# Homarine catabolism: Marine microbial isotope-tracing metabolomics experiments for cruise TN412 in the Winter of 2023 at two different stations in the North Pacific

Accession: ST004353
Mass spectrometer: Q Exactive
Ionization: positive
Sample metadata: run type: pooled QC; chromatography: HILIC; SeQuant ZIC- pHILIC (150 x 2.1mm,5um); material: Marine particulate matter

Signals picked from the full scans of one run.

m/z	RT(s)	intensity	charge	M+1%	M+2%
336.326	299	6.8e4	-	-	-
215.068	299	6.5e4	-	-	-
270.909	299	4.0e4	-	-	-
518.085	299	3.0e4	-	-	-
258.170	300	8.0e4	-	-	-
228.069	300	6.3e4	-	-	-
177.033	301	5.4e4	-	-	-
474.201	301	3.8e4	-	-	-
156.991	301	3.4e4	-	-	-
209.102	302	9.9e4	-	-	-
112.050	302	5.2e4	-	-	-
106.066	302	3.2e4	-	-	-
212.074	304	4.8e4	-	-	-
223.097	304	4.5e4	-	-	-
122.097	304	3.8e4	-	-	-
283.123	304	3.6e4	-	-	-
276.108	304	3.4e4	-	-	-
269.101	305	2.4e5	-	-	-
290.086	305	4.5e4	-	-	-
226.129	305	4.2e4	-	-	-
153.139	305	4.2e4	-	-	-
112.421	306	4.5e4	-	-	-
104.107	306	4.2e4	-	-	-
85.051	307	1.5e5	-	-	-
91.030	307	8.9e4	-	-	-
105.045	308	4.2e4	-	-	-
199.181	308	3.2e4	-	-	-
362.023	308	4.1e4	-	-	-
270.098	308	3.6e4	-	-	-
210.930	310	3.2e4	-	-	-
108.056	311	3.3e4	-	-	-
270.111	312	5.1e4	-	-	-
213.931	312	3.5e4	-	-	-
112.051	313	5.9e4	-	-	-
139.050	313	3.3e4	-	-	-
251.160	314	3.5e4	-	-	-
98.985	315	4.2e4	-	-	-
112.421	316	5.1e4	-	-	-
270.104	316	4.4e4	-	-	-
119.036	317	5.4e4	-	-	-
